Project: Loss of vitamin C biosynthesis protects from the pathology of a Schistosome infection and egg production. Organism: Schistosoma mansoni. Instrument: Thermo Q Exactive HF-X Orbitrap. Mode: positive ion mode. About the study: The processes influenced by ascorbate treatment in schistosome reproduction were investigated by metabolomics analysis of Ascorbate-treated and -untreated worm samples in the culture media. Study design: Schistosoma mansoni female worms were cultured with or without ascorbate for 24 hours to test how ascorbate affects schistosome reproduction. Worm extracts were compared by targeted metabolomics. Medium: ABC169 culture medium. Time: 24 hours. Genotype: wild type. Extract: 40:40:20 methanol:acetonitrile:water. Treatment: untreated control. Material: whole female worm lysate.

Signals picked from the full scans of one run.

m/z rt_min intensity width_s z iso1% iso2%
225.382 12.70 1.6e5 22 - - -
391.051 12.70 7.6e4 17 - - -
128.070 12.72 9.7e5 145 - - -
915.235 12.72 9.5e4 9 - - -
224.127 12.72 8.5e4 8 - - -
172.152 12.73 1.8e5 29 - - -
111.044 12.73 1.1e5 13 - - -
175.124 12.75 1.2e6 17 - - -
175.126 12.75 4.8e5 22 - - -
169.133 12.75 1.8e5 80 - - -
136.021 12.75 1.7e5 24 - - -
1029.388 12.75 1.5e5 11 - - -
508.001 12.75 1.2e5 52 - - -
187.126 12.77 1.5e5 20 - - -
132.065 12.77 1.2e5 26 - - -
212.152 12.77 6.7e4 23 - - -
255.097 12.77 6.5e4 13 - - -
175.077 12.79 4.8e5 9 - - -
698.253 12.79 1.0e5 11 - - -
143.081 12.79 8.1e4 13 - - -
100.075 12.81 1.3e5 68 - - -
150.058 12.81 6.1e4 10 - - -
228.231 12.83 8.7e4 14 - - -
190.049 12.83 6.9e4 32 - - -
923.339 12.85 1.4e5 12 - - -
193.133 12.85 9.0e4 14 - - -
118.110 12.85 7.7e4 20 - - -
280.983 12.87 9.4e4 17 - - -
414.320 12.87 9.3e4 61 - - -
869.026 12.87 9.2e4 8 - - -
199.038 12.87 5.8e4 5 - - -
94.929 12.89 8.0e4 16 - - -
185.092 12.89 7.6e4 89 - - -
403.178 12.89 6.8e4 5 - - -
198.123 12.89 6.4e4 13 - - -
369.121 12.91 1.3e5 56 - - -
272.017 12.91 7.2e4 38 - - -
331.044 12.91 6.3e4 17 - - -
213.159 12.93 1.5e5 108 - - -
156.990 12.93 5.5e4 7 - - -
